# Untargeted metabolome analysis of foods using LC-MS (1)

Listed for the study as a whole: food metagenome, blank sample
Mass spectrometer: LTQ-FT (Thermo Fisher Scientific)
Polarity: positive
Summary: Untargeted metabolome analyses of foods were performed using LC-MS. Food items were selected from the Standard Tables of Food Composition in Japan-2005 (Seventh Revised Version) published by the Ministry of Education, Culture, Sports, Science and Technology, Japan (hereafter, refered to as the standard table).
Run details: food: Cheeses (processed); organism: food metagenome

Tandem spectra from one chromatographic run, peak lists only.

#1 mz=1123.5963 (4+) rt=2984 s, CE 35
m/z & RelativeIntensity \\
992.5967 & 10 \\
1852.0056 & 52 \\
1867.6652 & 40 \\
1908.6947 & 10 \\
1955.7697 & 36 \\
1965.0216 & 100 \\
1966.0934 & 44 \\
1968.1071 & 28 \\
1974.8771 & 11 \\
1977.2097 & 10 \\
1981.4552 & 41 \\
1983.5446 & 11 \\
1993.3348 & 10 \\
1996.9254 & 47 \\

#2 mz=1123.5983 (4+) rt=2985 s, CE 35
m/z & RelativeIntensity \\
1087.0529 & 41 \\
1146.4500 & 28 \\
1192.4236 & 17 \\
1203.2773 & 18 \\
1763.4677 & 24 \\
1866.5857 & 72 \\
1885.7478 & 23 \\
1938.2198 & 42 \\
1956.9091 & 15 \\
1958.0217 & 37 \\
1970.7468 & 100 \\
1987.9886 & 49 \\
1993.0897 & 98 \\
1995.9607 & 28 \\

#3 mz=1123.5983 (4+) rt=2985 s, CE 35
m/z & RelativeIntensity \\
1898.2545 & 100 \\
1918.0598 & 5 \\
1925.4423 & 16 \\
1926.4880 & 5 \\
1945.6381 & 6 \\
1957.2029 & 22 \\
1977.0896 & 11 \\
1983.6248 & 13 \\
1985.3865 & 10 \\
1989.2965 & 7 \\
1991.0927 & 35 \\
1992.7633 & 12 \\
1995.6912 & 47 \\
1997.4719 & 4 \\

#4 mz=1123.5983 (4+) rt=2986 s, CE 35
m/z & RelativeIntensity \\
1822.4132 & 14 \\
1897.0295 & 11 \\
1922.0768 & 7 \\
1933.4187 & 63 \\
1948.9850 & 18 \\
1966.3295 & 14 \\
1966.9978 & 7 \\
1971.9833 & 81 \\
1973.4845 & 22 \\
1983.1554 & 10 \\
1984.8046 & 35 \\
1992.8230 & 13 \\
1998.0868 & 100 \\
1999.8512 & 10 \\

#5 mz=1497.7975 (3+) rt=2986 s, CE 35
m/z & RelativeIntensity \\
1770.0134 & 21 \\
1867.7322 & 26 \\
1899.7274 & 10 \\
1905.4133 & 100 \\
1930.4349 & 18 \\
1945.7260 & 16 \\
1965.1412 & 12 \\
1978.1754 & 24 \\
1978.9845 & 35 \\
1981.9296 & 31 \\
1988.6715 & 14 \\
1992.2858 & 21 \\
1993.5656 & 68 \\
1999.9207 & 20 \\

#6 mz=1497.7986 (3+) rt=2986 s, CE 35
m/z & RelativeIntensity \\
1887.4027 & 16 \\
1889.6034 & 4 \\
1892.9563 & 5 \\
1935.3988 & 10 \\
1955.1268 & 7 \\
1962.0168 & 4 \\
1962.9574 & 100 \\
1966.0042 & 12 \\
1985.1107 & 4 \\
1986.1208 & 3 \\
1987.0868 & 13 \\
1988.0139 & 14 \\

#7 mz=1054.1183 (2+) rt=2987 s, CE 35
m/z & RelativeIntensity \\
939.2750 & 78 \\
940.9803 & 15 \\
956.5194 & 27 \\
995.8140 & 100 \\
1013.5172 & 17 \\
1094.7603 & 16 \\
1151.7891 & 49 \\
1209.5645 & 15 \\
1264.8267 & 16 \\
1365.7943 & 18 \\
1460.9586 & 47 \\
1462.0347 & 15 \\
1666.9324 & 31 \\
1668.0144 & 15 \\

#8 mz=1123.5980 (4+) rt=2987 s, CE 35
m/z & RelativeIntensity \\
1058.6514 & 23 \\
1087.3488 & 100 \\
1146.3582 & 24 \\
1147.0461 & 20 \\
1340.7865 & 26 \\
1718.9420 & 17 \\
1801.4679 & 35 \\
1915.3043 & 58 \\
1930.3920 & 61 \\
1931.8206 & 98 \\
1940.3884 & 19 \\
1952.1764 & 38 \\
1957.5040 & 28 \\
1968.6989 & 33 \\

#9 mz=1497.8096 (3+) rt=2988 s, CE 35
m/z & RelativeIntensity \\
1820.1493 & 12 \\
1862.9017 & 13 \\
1933.8088 & 53 \\
1936.8866 & 10 \\
1937.5511 & 10 \\
1948.2131 & 21 \\
1950.8964 & 12 \\
1951.5480 & 16 \\
1952.4532 & 100 \\
1982.3546 & 51 \\
1989.5227 & 18 \\
1993.6570 & 35 \\
1997.2351 & 38 \\
1998.5458 & 31 \\

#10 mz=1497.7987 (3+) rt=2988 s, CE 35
m/z & RelativeIntensity \\
1794.9364 & 32 \\
1859.8676 & 40 \\
1867.5721 & 22 \\
1897.8015 & 19 \\
1941.1205 & 52 \\
1946.2423 & 15 \\
1955.1378 & 13 \\
1959.8192 & 53 \\
1974.8484 & 44 \\
1976.7899 & 100 \\
1979.9792 & 15 \\
1985.5643 & 81 \\
1997.0095 & 17 \\
1999.4163 & 22 \\

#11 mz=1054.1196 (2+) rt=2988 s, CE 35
m/z & RelativeIntensity \\
647.5060 & 17 \\
898.6741 & 26 \\
939.0156 & 89 \\
956.5190 & 42 \\
995.6062 & 100 \\
1013.5057 & 22 \\
1094.8074 & 32 \\
1151.7316 & 73 \\
1209.8030 & 18 \\
1264.8304 & 21 \\
1365.7622 & 22 \\
1461.0347 & 85 \\
1666.9899 & 43 \\
1978.0953 & 26 \\

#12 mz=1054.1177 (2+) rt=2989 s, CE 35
m/z & RelativeIntensity \\
898.7186 & 18 \\
939.2037 & 75 \\
941.2990 & 19 \\
956.4885 & 32 \\
995.8368 & 100 \\
1094.8119 & 21 \\
1151.7034 & 43 \\
1152.8925 & 20 \\
1365.7870 & 18 \\
1460.9716 & 44 \\
1462.0856 & 29 \\
1666.8983 & 24 \\
1668.0365 & 22 \\
1948.7327 & 44 \\

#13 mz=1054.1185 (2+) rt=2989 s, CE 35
m/z & RelativeIntensity \\
898.8250 & 23 \\
939.1344 & 84 \\
941.0892 & 20 \\
956.4764 & 44 \\
995.5692 & 100 \\
1094.7966 & 27 \\
1151.7722 & 69 \\
1209.6421 & 20 \\
1264.9177 & 29 \\
1365.7689 & 23 \\
1460.9651 & 71 \\
1666.9418 & 44 \\
1923.4397 & 33 \\
1941.3971 & 24 \\

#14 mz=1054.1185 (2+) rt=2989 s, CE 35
m/z & RelativeIntensity \\
939.4581 & 84 \\
940.1744 & 24 \\
941.4324 & 21 \\
956.5350 & 29 \\
995.9983 & 100 \\
996.7095 & 19 \\
1094.7837 & 22 \\
1151.8237 & 47 \\
1152.7738 & 28 \\
1461.1013 & 38 \\
1462.0123 & 33 \\
1666.9592 & 19 \\
1668.0167 & 26 \\
1946.4250 & 35 \\

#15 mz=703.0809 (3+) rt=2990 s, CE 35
m/z & RelativeIntensity \\
441.4128 & 3 \\
588.7742 & 3 \\
626.5141 & 10 \\
654.7943 & 3 \\
664.1823 & 100 \\
665.4697 & 3 \\
834.0214 & 15 \\
834.6617 & 6 \\
939.2310 & 95 \\
995.7348 & 53 \\
1936.1676 & 3 \\
1960.0692 & 3 \\
1982.9758 & 18 \\
1999.5154 & 18 \\

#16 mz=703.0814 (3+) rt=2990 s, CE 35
m/z & RelativeIntensity \\
588.6503 & 4 \\
626.3328 & 17 \\
654.8271 & 4 \\
664.0656 & 100 \\
665.1506 & 4 \\
834.0678 & 22 \\
939.0576 & 96 \\
939.8022 & 4 \\
995.5939 & 57 \\
1847.0717 & 5 \\
1941.5424 & 12 \\
1979.3058 & 8 \\
1991.4640 & 23 \\
1994.5878 & 8 \\

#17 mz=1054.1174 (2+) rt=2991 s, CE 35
m/z & RelativeIntensity \\
898.7031 & 21 \\
939.2942 & 86 \\
956.4840 & 35 \\
995.8435 & 100 \\
1013.5691 & 19 \\
1094.8026 & 24 \\
1151.7771 & 46 \\
1152.8600 & 18 \\
1209.6167 & 20 \\
1460.9424 & 45 \\
1462.0482 & 26 \\
1666.9690 & 36 \\
1902.5839 & 41 \\
1959.6418 & 27 \\

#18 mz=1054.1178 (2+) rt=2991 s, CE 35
m/z & RelativeIntensity \\
898.5986 & 19 \\
939.0326 & 80 \\
941.1724 & 17 \\
956.6195 & 41 \\
995.6238 & 100 \\
1013.5198 & 23 \\
1094.8312 & 29 \\
1151.8411 & 80 \\
1209.6271 & 24 \\
1264.7408 & 25 \\
1365.9252 & 25 \\
1461.0387 & 67 \\
1666.9553 & 48 \\
1999.3171 & 17 \\

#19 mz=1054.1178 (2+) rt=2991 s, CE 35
m/z & RelativeIntensity \\
939.4277 & 68 \\
941.3035 & 20 \\
956.5780 & 18 \\
957.6036 & 16 \\
995.5005 & 17 \\
996.2438 & 100 \\
1013.5532 & 18 \\
1151.8546 & 41 \\
1152.7898 & 25 \\
1460.8700 & 29 \\
1462.0067 & 35 \\
1667.9832 & 27 \\
1944.8685 & 41 \\
1992.1516 & 19 \\

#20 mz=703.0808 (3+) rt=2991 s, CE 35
m/z & RelativeIntensity \\
547.8643 & 4 \\
588.8207 & 5 \\
626.3900 & 13 \\
654.8934 & 4 \\
664.1701 & 98 \\
665.2364 & 3 \\
683.6279 & 4 \\
834.1223 & 20 \\
882.7278 & 3 \\
939.1975 & 100 \\
995.7592 & 60 \\
1988.6843 & 6 \\
1999.3386 & 6 \\

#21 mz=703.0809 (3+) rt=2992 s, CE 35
m/z & RelativeIntensity \\
626.2985 & 9 \\
654.6463 & 5 \\
664.0615 & 100 \\
683.4896 & 5 \\
834.0211 & 24 \\
939.0226 & 92 \\
939.6406 & 5 \\
956.5610 & 3 \\
995.5796 & 65 \\
1930.5525 & 6 \\
1968.5623 & 10 \\
1983.9767 & 6 \\
1988.6233 & 12 \\
1990.9452 & 5 \\

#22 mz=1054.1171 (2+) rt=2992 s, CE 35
m/z & RelativeIntensity \\
939.4198 & 100 \\
956.4803 & 34 \\
995.9150 & 92 \\
996.6160 & 41 \\
1094.8188 & 23 \\
1151.7974 & 53 \\
1152.7781 & 40 \\
1365.8481 & 21 \\
1460.9188 & 37 \\
1462.0012 & 48 \\
1666.8767 & 20 \\
1668.0588 & 24 \\
1992.1224 & 43 \\
1999.9261 & 28 \\

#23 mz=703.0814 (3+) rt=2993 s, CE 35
m/z & RelativeIntensity \\
626.4001 & 13 \\
664.1512 & 78 \\
665.1269 & 5 \\
683.4542 & 3 \\
834.1172 & 18 \\
939.2019 & 100 \\
995.7624 & 47 \\
1914.1013 & 4 \\
1928.5403 & 4 \\

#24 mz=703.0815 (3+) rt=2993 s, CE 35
m/z & RelativeIntensity \\
588.7079 & 3 \\
626.3441 & 14 \\
664.0187 & 100 \\
665.1025 & 5 \\
833.9995 & 21 \\
939.0609 & 81 \\
939.6677 & 5 \\
995.5551 & 60 \\
1873.8704 & 4 \\
1978.9950 & 4 \\
1984.8113 & 3 \\
1990.7762 & 9 \\
1994.5887 & 10 \\
1996.5657 & 15 \\

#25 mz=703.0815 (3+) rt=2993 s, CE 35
m/z & RelativeIntensity \\
588.8217 & 3 \\
626.4618 & 14 \\
664.2555 & 100 \\
665.4109 & 4 \\
683.4211 & 3 \\
834.2109 & 17 \\
939.3382 & 100 \\
995.8130 & 51 \\
1869.8351 & 7 \\
1928.6144 & 8 \\
1970.8899 & 3 \\
1982.2502 & 5 \\
1984.3534 & 3 \\
1989.9470 & 5 \\

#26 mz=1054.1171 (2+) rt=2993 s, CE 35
m/z & RelativeIntensity \\
939.8077 & 100 \\
941.7917 & 30 \\
957.5608 & 27 \\
996.0325 & 62 \\
996.7734 & 70 \\
1095.7159 & 23 \\
1151.7524 & 24 \\
1152.8159 & 45 \\
1265.8734 & 21 \\
1461.9615 & 45 \\
1462.9668 & 33 \\
1667.8407 & 35 \\
1983.1721 & 23 \\
1993.2897 & 73 \\

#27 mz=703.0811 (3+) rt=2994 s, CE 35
m/z & RelativeIntensity \\
626.5025 & 11 \\
655.0130 & 4 \\
664.2430 & 98 \\
683.6913 & 5 \\
834.0399 & 12 \\
834.6899 & 8 \\
939.3141 & 100 \\
995.7966 & 53 \\
996.7216 & 3 \\
1962.2731 & 4 \\
1971.2108 & 4 \\
1972.0007 & 12 \\
1985.8264 & 4 \\

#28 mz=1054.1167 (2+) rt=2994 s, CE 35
m/z & RelativeIntensity \\
939.8593 & 81 \\
940.6237 & 25 \\
941.8964 & 20 \\
957.6754 & 20 \\
996.4731 & 100 \\
997.3314 & 19 \\
1095.7273 & 14 \\
1151.7877 & 23 \\
1152.8616 & 38 \\
1153.8615 & 19 \\
1461.9905 & 36 \\
1462.9999 & 27 \\
1668.1189 & 15 \\
1669.0372 & 19 \\

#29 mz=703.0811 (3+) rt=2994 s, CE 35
m/z & RelativeIntensity \\
626.6055 & 12 \\
663.7816 & 7 \\
664.4092 & 100 \\
834.0279 & 10 \\
834.7182 & 10 \\
939.3758 & 81 \\
940.1811 & 13 \\
995.5835 & 15 \\
996.2064 & 43 \\
1911.4158 & 6 \\
1950.2194 & 10 \\
1978.5138 & 7 \\
1986.6996 & 7 \\
1994.3875 & 8 \\

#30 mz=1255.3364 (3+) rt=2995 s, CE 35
m/z & RelativeIntensity \\
1057.4905 & 9 \\
1906.6121 & 10 \\
1914.6278 & 12 \\
1915.7347 & 17 \\
1920.8660 & 11 \\
1925.3370 & 17 \\
1927.6234 & 14 \\
1959.2404 & 16 \\
1972.4949 & 22 \\
1974.1091 & 100 \\
1978.4738 & 94 \\
1983.7379 & 9 \\
1988.1793 & 43 \\
1991.2059 & 10 \\

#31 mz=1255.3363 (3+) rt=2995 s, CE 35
m/z & RelativeIntensity \\
1057.6089 & 11 \\
1834.1769 & 8 \\
1844.6986 & 7 \\
1846.5212 & 8 \\
1886.3868 & 5 \\
1943.8357 & 11 \\
1955.7507 & 32 \\
1961.9750 & 29 \\
1962.8342 & 7 \\
1983.6625 & 100 \\
1985.2457 & 8 \\
1988.7986 & 17 \\
1990.2687 & 7 \\
1997.5162 & 26 \\

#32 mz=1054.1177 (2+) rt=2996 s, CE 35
m/z & RelativeIntensity \\
898.5874 & 25 \\
939.4227 & 66 \\
940.0905 & 71 \\
941.9279 & 27 \\
957.6284 & 26 \\
996.0310 & 64 \\
996.7864 & 100 \\
1152.7864 & 47 \\
1461.9307 & 58 \\
1462.9618 & 35 \\
1667.9579 & 38 \\
1668.9633 & 30 \\
1912.5092 & 64 \\
1953.4261 & 25 \\

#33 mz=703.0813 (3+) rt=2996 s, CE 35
m/z & RelativeIntensity \\
626.4263 & 13 \\
664.2623 & 94 \\
683.3964 & 3 \\
834.1970 & 17 \\
939.3191 & 100 \\
940.2088 & 5 \\
995.8716 & 52 \\
1913.8842 & 3 \\
1970.8280 & 9 \\
1987.3412 & 7 \\
1995.2032 & 3 \\

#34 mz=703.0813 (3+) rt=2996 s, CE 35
m/z & RelativeIntensity \\
589.0244 & 4 \\
626.6088 & 13 \\
654.9350 & 4 \\
664.3570 & 100 \\
834.2862 & 17 \\
939.3277 & 75 \\
940.2128 & 13 \\
995.8926 & 44 \\
996.7073 & 10 \\
1962.2869 & 4 \\
1989.9192 & 4 \\
1992.2975 & 5 \\

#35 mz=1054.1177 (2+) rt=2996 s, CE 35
m/z & RelativeIntensity \\
939.6981 & 18 \\
940.3949 & 71 \\
941.9319 & 18 \\
957.6263 & 21 \\
996.8707 & 100 \\
1152.8147 & 25 \\
1153.7773 & 24 \\
1462.0494 & 20 \\
1462.9633 & 27 \\
1464.0236 & 18 \\
1669.0011 & 23 \\
1907.7826 & 28 \\
1937.9866 & 54 \\
1943.9921 & 19 \\

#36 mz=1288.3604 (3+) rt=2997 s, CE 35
m/z & RelativeIntensity \\
1875.0636 & 5 \\
1888.2834 & 3 \\
1938.9801 & 4 \\
1945.7828 & 6 \\
1952.4760 & 5 \\
1961.2782 & 12 \\
1967.3346 & 12 \\
1983.2805 & 3 \\
1984.3802 & 17 \\
1987.8401 & 23 \\
1992.6080 & 6 \\
1998.1696 & 8 \\
1999.8259 & 100 \\

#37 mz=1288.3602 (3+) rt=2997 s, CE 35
m/z & RelativeIntensity \\
1880.3322 & 9 \\
1911.1951 & 4 \\
1938.1539 & 82 \\
1950.2664 & 4 \\
1959.2494 & 10 \\
1968.6173 & 32 \\
1970.4567 & 9 \\
1974.7711 & 25 \\
1977.7418 & 14 \\
1984.1891 & 21 \\
1989.1652 & 12 \\
1992.7467 & 100 \\
1993.3915 & 20 \\
1996.2782 & 9 \\

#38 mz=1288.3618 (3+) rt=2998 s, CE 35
m/z & RelativeIntensity \\
1799.4169 & 44 \\
1838.5144 & 10 \\
1866.0178 & 28 \\
1868.8326 & 13 \\
1904.1361 & 15 \\
1939.6156 & 19 \\
1969.4296 & 9 \\
1971.6213 & 10 \\
1980.4250 & 24 \\
1983.8459 & 9 \\
1988.1194 & 100 \\
1991.2445 & 47 \\
1992.8245 & 36 \\
1999.9515 & 17 \\

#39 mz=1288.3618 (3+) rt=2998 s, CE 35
m/z & RelativeIntensity \\
887.9858 & 12 \\
888.6187 & 10 \\
1057.5281 & 32 \\
1058.6364 & 10 \\
1156.5720 & 7 \\
1238.9744 & 7 \\
1354.1248 & 8 \\
1354.7408 & 12 \\
1395.0389 & 9 \\
1404.0812 & 100 \\
1631.2626 & 6 \\
1695.2611 & 26 \\
1996.1472 & 7 \\
1997.6277 & 5 \\

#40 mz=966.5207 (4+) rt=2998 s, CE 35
m/z & RelativeIntensity \\
808.2518 & 12 \\
809.4727 & 7 \\
844.6764 & 10 \\
881.6949 & 10 \\
952.5457 & 9 \\
1859.1375 & 21 \\
1893.7078 & 12 \\
1950.1926 & 8 \\
1952.7528 & 100 \\
1957.6451 & 52 \\
1960.3414 & 26 \\
1979.3094 & 8 \\
1982.7571 & 47 \\
1986.7191 & 26 \\

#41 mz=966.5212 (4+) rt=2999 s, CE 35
m/z & RelativeIntensity \\
1896.0721 & 22 \\
1915.7460 & 5 \\
1922.8380 & 100 \\
1945.8976 & 13 \\
1953.0433 & 8 \\
1965.2709 & 28 \\
1967.7120 & 27 \\
1972.1595 & 7 \\
1973.0546 & 8 \\
1974.0237 & 6 \\
1980.1432 & 14 \\
1990.8684 & 34 \\
1995.2350 & 25 \\
1997.5939 & 55 \\

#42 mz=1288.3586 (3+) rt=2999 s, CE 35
m/z & RelativeIntensity \\
1403.7826 & 58 \\
1889.5510 & 31 \\
1896.9623 & 25 \\
1928.6459 & 36 \\
1939.9945 & 73 \\
1963.4944 & 43 \\
1964.7443 & 26 \\
1966.7748 & 40 \\
1980.2462 & 100 \\
1989.9563 & 34 \\
1995.3707 & 32 \\
1996.4353 & 29 \\
1998.6194 & 40 \\
1999.2781 & 32 \\

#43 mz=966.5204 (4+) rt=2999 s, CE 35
m/z & RelativeIntensity \\
808.0089 & 9 \\
844.9628 & 11 \\
936.2513 & 7 \\
953.0040 & 8 \\
1898.6970 & 11 \\
1936.3182 & 14 \\
1949.9500 & 13 \\
1954.8131 & 8 \\
1962.0707 & 15 \\
1967.7733 & 28 \\
1987.7555 & 81 \\
1989.6594 & 9 \\
1992.6874 & 11 \\
1994.2708 & 100 \\

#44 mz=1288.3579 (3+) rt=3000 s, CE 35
m/z & RelativeIntensity \\
1057.6678 & 34 \\
1394.8661 & 38 \\
1403.8126 & 58 \\
1685.9536 & 59 \\
1876.1292 & 41 \\
1898.3068 & 75 \\
1930.1290 & 100 \\
1938.2887 & 86 \\
1950.8466 & 52 \\
1965.4288 & 100 \\
1966.5922 & 60 \\
1970.4586 & 34 \\
1993.4045 & 40 \\
1998.2180 & 63 \\

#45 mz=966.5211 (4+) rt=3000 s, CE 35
m/z & RelativeIntensity \\
1915.9269 & 21 \\
1917.7203 & 38 \\
1924.2113 & 41 \\
1929.0251 & 37 \\
1931.5919 & 80 \\
1950.0061 & 39 \\
1958.7804 & 37 \\
1963.6881 & 36 \\
1968.5828 & 62 \\
1974.4852 & 100 \\
1994.3629 & 48 \\
1996.8702 & 32 \\
1997.7786 & 63 \\
1999.1134 & 26 \\

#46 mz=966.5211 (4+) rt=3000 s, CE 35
m/z & RelativeIntensity \\
888.1274 & 10 \\
903.5471 & 23 \\
908.5358 & 12 \\
925.0096 & 7 \\
929.4540 & 79 \\
930.6102 & 8 \\
936.4206 & 100 \\
1057.5498 & 18 \\
1130.6531 & 8 \\
1404.0831 & 33 \\
1921.6893 & 16 \\
1968.1676 & 16 \\
1969.7297 & 8 \\
1978.6593 & 10 \\

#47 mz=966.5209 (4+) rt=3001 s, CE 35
m/z & RelativeIntensity \\
809.3074 & 18 \\
929.4612 & 34 \\
936.4901 & 46 \\
1929.4532 & 100 \\
1940.8776 & 30 \\
1960.6036 & 30 \\
1962.1161 & 32 \\
1965.8810 & 20 \\
1968.9696 & 86 \\
1971.9967 & 17 \\
1973.0173 & 92 \\
1974.6490 & 55 \\
1979.8357 & 31 \\
1986.6184 & 72 \\

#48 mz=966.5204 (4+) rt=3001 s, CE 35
m/z & RelativeIntensity \\
1910.1002 & 47 \\
1920.4568 & 19 \\
1938.0206 & 14 \\
1950.3773 & 17 \\
1955.7958 & 15 \\
1958.2091 & 56 \\
1960.4650 & 21 \\
1967.0590 & 30 \\
1974.5271 & 21 \\
1975.5784 & 56 \\
1977.4215 & 100 \\
1979.6086 & 48 \\
1988.3368 & 24 \\
1992.3029 & 24 \\

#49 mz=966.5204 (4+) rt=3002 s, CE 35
m/z & RelativeIntensity \\
888.1598 & 12 \\
903.5384 & 29 \\
904.6841 & 8 \\
908.5256 & 10 \\
929.5544 & 91 \\
936.5116 & 100 \\
1057.5220 & 18 \\
1130.6639 & 10 \\
1206.8828 & 8 \\
1354.7386 & 11 \\
1403.8632 & 22 \\
1404.4948 & 14 \\
1887.3373 & 14 \\
1971.7943 & 11 \\

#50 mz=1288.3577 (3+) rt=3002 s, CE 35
m/z & RelativeIntensity \\
1692.7441 & 4 \\
1910.1002 & 8 \\
1925.5758 & 3 \\
1952.5890 & 21 \\
1967.0411 & 4 \\
1973.4052 & 5 \\
1978.5481 & 15 \\
1987.4816 & 100 \\
1992.9203 & 7 \\
1997.5682 & 5 \\
1998.4977 & 6 \\

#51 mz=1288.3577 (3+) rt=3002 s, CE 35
m/z & RelativeIntensity \\
888.1533 & 25 \\
1057.5942 & 31 \\
1058.5570 & 9 \\
1156.5168 & 8 \\
1238.9849 & 6 \\
1354.5115 & 16 \\
1395.5214 & 7 \\
1404.0632 & 100 \\
1631.0865 & 6 \\
1694.8751 & 7 \\
1695.5178 & 16 \\
1915.5841 & 7 \\
1932.2198 & 6 \\
1993.2566 & 6 \\

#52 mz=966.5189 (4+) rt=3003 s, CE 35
m/z & RelativeIntensity \\
888.2986 & 26 \\
903.3420 & 21 \\
908.4791 & 6 \\
929.4642 & 100 \\
936.3976 & 87 \\
1057.6224 & 21 \\
1130.4994 & 7 \\
1206.6329 & 10 \\
1404.0040 & 37 \\
1939.9358 & 9 \\
1967.0131 & 6 \\
1974.1219 & 8 \\
1980.5409 & 7 \\
1992.0245 & 6 \\

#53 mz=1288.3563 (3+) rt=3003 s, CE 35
m/z & RelativeIntensity \\
888.0897 & 14 \\
1057.5784 & 30 \\
1058.6573 & 6 \\
1156.6322 & 7 \\
1206.9584 & 5 \\
1238.8621 & 9 \\
1354.3729 & 12 \\
1395.1459 & 8 \\
1404.0343 & 100 \\
1631.2362 & 4 \\
1686.3556 & 7 \\
1695.2631 & 24 \\
1918.5143 & 6 \\
1962.6027 & 7 \\

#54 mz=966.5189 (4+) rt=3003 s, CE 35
m/z & RelativeIntensity \\
888.2724 & 17 \\
903.1102 & 8 \\
903.7226 & 13 \\
908.5788 & 13 \\
925.0473 & 7 \\
929.5875 & 100 \\
936.4022 & 80 \\
937.1782 & 12 \\
1057.6139 & 19 \\
1058.6550 & 8 \\
1130.6387 & 12 \\
1206.9684 & 9 \\
1403.9757 & 26 \\
1404.7529 & 13 \\

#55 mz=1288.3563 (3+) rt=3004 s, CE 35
m/z & RelativeIntensity \\
888.1758 & 20 \\
1057.6089 & 30 \\
1058.5707 & 11 \\
1156.5090 & 8 \\
1238.9302 & 5 \\
1354.1664 & 6 \\
1354.9451 & 13 \\
1395.0979 & 8 \\
1404.1475 & 100 \\
1404.8916 & 17 \\
1631.7260 & 5 \\
1695.3330 & 23 \\
1696.0487 & 9 \\
1964.2897 & 6 \\

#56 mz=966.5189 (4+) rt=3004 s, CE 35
m/z & RelativeIntensity \\
1846.0482 & 3 \\
1862.6688 & 5 \\
1881.7206 & 10 \\
1909.3507 & 43 \\
1924.1534 & 9 \\
1940.6962 & 37 \\
1977.1857 & 46 \\
1992.6056 & 100 \\
1994.3163 & 16 \\

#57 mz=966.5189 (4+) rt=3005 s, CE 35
m/z & RelativeIntensity \\
888.3017 & 22 \\
903.4158 & 27 \\
908.5827 & 11 \\
929.5731 & 100 \\
930.5856 & 7 \\
936.4786 & 98 \\
1057.5347 & 19 \\
1058.7277 & 8 \\
1087.8632 & 9 \\
1130.8538 & 6 \\
1206.6333 & 8 \\
1354.5677 & 7 \\
1404.0680 & 39 \\
1993.2948 & 9 \\

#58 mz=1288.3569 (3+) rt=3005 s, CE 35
m/z & RelativeIntensity \\
888.2721 & 21 \\
1057.5758 & 28 \\
1058.5255 & 13 \\
1156.5973 & 6 \\
1239.0640 & 9 \\
1354.2834 & 6 \\
1354.9968 & 10 \\
1395.3629 & 11 \\
1403.7072 & 15 \\
1404.3800 & 100 \\
1695.5135 & 22 \\
1980.7415 & 10 \\
1988.0336 & 4 \\
1999.7415 & 11 \\

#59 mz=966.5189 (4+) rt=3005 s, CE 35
m/z & RelativeIntensity \\
1785.9279 & 73 \\
1849.8352 & 32 \\
1898.0914 & 18 \\
1930.6659 & 100 \\
1938.1239 & 11 \\
1956.9564 & 28 \\
1958.4246 & 14 \\
1962.1566 & 11 \\
1971.8243 & 11 \\
1975.3464 & 23 \\
1985.4513 & 14 \\
1990.8473 & 34 \\
1995.7865 & 13 \\
1997.2618 & 36 \\

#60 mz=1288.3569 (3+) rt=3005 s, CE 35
m/z & RelativeIntensity \\
1270.6689 & 7 \\
1890.7834 & 5 \\
1909.4113 & 11 \\
1928.4679 & 7 \\
1946.0310 & 100 \\
1949.3881 & 17 \\
1962.8562 & 5 \\
1967.0729 & 48 \\
1972.7908 & 6 \\
1973.7557 & 6 \\
1977.0701 & 13 \\
1978.6139 & 17 \\
1995.8997 & 10 \\
1997.2133 & 17 \\
